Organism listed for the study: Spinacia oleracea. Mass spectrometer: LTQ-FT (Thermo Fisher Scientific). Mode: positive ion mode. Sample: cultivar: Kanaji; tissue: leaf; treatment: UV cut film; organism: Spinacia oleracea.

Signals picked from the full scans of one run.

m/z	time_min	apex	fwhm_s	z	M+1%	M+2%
614.261	55.09	2.2e4	8	-	-	-
789.757	55.09	1.9e4	10	-	-	-
552.835	55.09	1.9e4	10	-	-	-
394.883	55.09	1.5e4	11	-	-	-
425.261	55.09	1.4e4	11	-	-	-
502.579	55.09	1.3e4	10	-	-	-
460.699	55.09	1.3e4	8	-	-	-
1105.649	55.09	1.2e4	30	-	-	-
921.380	55.09	1.2e4	23	-	-	-
641.273	55.09	1.1e4	8	-	-	-
267.950	55.09	1.0e4	14	-	-	-
614.278	55.09	8.7e3	6	-	-	-
497.748	55.09	8.7e3	6	-	-	-
984.970	55.09	8.7e3	10	2	80	-
1118.122	55.09	8.3e3	8	-	-	-
394.890	55.09	8.1e3	19	-	-	-
154.999	55.09	7.5e3	8	-	-	-
535.607	55.09	7.5e3	8	-	-	-
215.839	55.09	6.8e3	10	-	-	-
179.867	55.09	6.6e3	11	-	-	-
270.313	55.12	2.3e4	8	-	-	-
1450.817	55.12	1.5e4	19	1	76	-
405.216	55.12	1.5e4	15	-	-	-
304.645	55.12	1.3e4	19	2	30	-
1217.563	55.12	1.3e4	33	-	-	-
405.709	55.12	1.3e4	15	-	-	-
405.467	55.12	1.3e4	8	-	-	-
958.396	55.12	9.9e3	13	1	72	-
533.267	55.12	9.0e3	7	-	-	-
609.300	55.12	8.7e3	17	1	56	-
1223.686	55.12	7.4e3	14	-	-	-
270.138	55.12	6.8e3	13	-	-	-
267.951	55.14	2.5e4	11	-	-	-
626.347	55.14	2.3e4	12	1	31	-
265.954	55.14	2.1e4	10	-	-	-
534.939	55.14	1.7e4	10	-	-	-
552.806	55.14	1.2e4	13	-	-	-
810.448	55.14	1.1e4	15	2	82	-
810.863	55.14	7.7e3	12	2	90	-
736.886	55.14	7.7e3	8	-	-	-
834.412	55.14	6.9e3	12	-	-	-
691.015	55.17	9.5e3	16	-	-	-
808.411	55.23	1.9e4	14	1	62	-
607.267	55.23	1.7e4	17	-	-	-
614.250	55.23	1.5e4	9	-	-	-
1218.566	55.23	1.5e4	15	-	-	-
819.420	55.23	1.3e4	13	-	-	-
680.351	55.23	9.0e3	12	1	37	-
921.360	55.23	7.9e3	11	-	-	-
460.692	55.23	7.3e3	13	-	-	-
308.001	55.88	2.2e4	29	-	-	-
203.098	55.88	1.5e4	26	-	-	-
691.022	55.88	1.3e4	11	-	-	-
270.145	55.88	1.1e4	20	-	-	-
614.243	55.88	1.1e4	11	-	-	-
789.730	55.88	1.0e4	9	-	-	-
819.419	55.88	8.2e3	11	-	-	-
552.813	55.88	8.0e3	13	-	-	-
552.820	55.88	8.0e3	13	-	-	-
1105.606	55.88	7.8e3	9	-	-	-
394.872	55.88	7.7e3	11	-	-	-
267.951	55.88	7.5e3	27	-	-	-
921.346	55.88	7.4e3	16	-	-	-
1381.990	55.88	7.4e3	13	-	-	-
808.410	55.88	7.4e3	9	1	62	-
552.828	55.88	7.2e3	13	-	-	-
834.912	55.88	7.1e3	9	-	-	-
680.351	55.88	6.9e3	9	-	-	-
397.213	55.88	6.9e3	11	-	-	-
460.682	55.88	6.7e3	13	-	-	-
626.346	55.88	6.7e3	9	-	-	-
691.027	56.10	8.4e3	25	-	-	-
270.145	56.25	9.5e3	11	-	-	-
270.313	56.25	8.6e3	9	-	-	-
